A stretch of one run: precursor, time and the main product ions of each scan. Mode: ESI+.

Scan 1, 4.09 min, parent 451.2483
147.1032	61.1%
178.1080	65.6%
219.1153	58.9%
221.1359	60.6%
298.0627	55.0%
332.2064	57.8%
333.1779	68.3%
380.8436	55.0%
448.8591	55.6%
449.2585	100.0%

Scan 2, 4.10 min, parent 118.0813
83.1324	100.0%

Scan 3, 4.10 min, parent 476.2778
103.0725	86.6%
117.0904	100.0%
147.0997	80.7%
177.1098	65.5%
180.0980	80.1%
181.0721	61.4%
203.1199	57.3%
213.1345	66.7%
267.1877	77.2%
373.3344	59.1%

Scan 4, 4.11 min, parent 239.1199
107.0357	11.6%
117.0882	32.4%
118.1039	10.1%
151.1471	12.3%
153.0840	11.5%
163.0758	100.0%
163.1173	15.7%
164.0788	17.8%
165.9445	13.1%
227.9712	9.6%

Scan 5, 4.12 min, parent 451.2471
133.0852	100.0%
147.1018	42.7%
150.0616	52.6%
177.1089	57.3%
210.1389	57.8%
225.0751	42.7%
239.1480	62.5%
244.0979	59.0%
302.1978	57.8%
385.8228	44.4%

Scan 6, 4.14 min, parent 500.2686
103.0747	78.3%
133.0855	100.0%
159.0444	53.6%
175.1150	54.6%
221.1304	58.6%
368.9109	48.5%
381.7695	58.1%
431.2063	46.5%
497.7935	56.6%
498.2848	64.2%

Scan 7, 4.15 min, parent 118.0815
91.4660	2.7%
98.9996	14.6%
118.0846	100.0%

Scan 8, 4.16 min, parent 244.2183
104.0708	100.0%
153.1239	55.3%
209.1525	64.4%
228.2255	64.4%

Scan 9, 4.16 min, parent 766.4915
167.0708	100.0%
293.1969	66.1%
387.2276	58.3%
467.6609	57.8%
528.8453	77.2%
582.7766	66.7%
645.7200	85.0%
716.7505	56.7%
729.7023	58.9%
729.9900	83.4%

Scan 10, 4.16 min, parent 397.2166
103.0743	35.4%
117.0914	9.9%
161.1171	17.0%
224.1366	10.1%
288.1069	12.7%
319.0608	10.0%
351.6600	12.0%
381.2440	9.8%
394.7438	9.9%
397.2204	100.0%

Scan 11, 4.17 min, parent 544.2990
103.0732	57.6%
174.0797	31.4%
199.0965	30.0%
266.8606	31.1%
382.8609	32.8%
493.8236	32.3%
498.4930	35.4%
507.4891	64.9%
541.2651	28.8%
541.8311	100.0%

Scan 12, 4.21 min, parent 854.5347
103.0740	71.5%
103.0898	100.0%
147.1046	89.1%
299.1758	84.0%
346.1349	76.6%
385.1478	100.0%
417.1486	74.5%
562.1203	76.6%
596.2813	72.3%
841.1669	95.7%

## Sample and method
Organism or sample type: Homo sapiens
Acquired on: maXis
Run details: clinical group: healthy; method: C18 reverse phase, ESI positive, maXis; extract: ethanol-water 1:1; material: facial skin swab
Data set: Shiseido skin samples
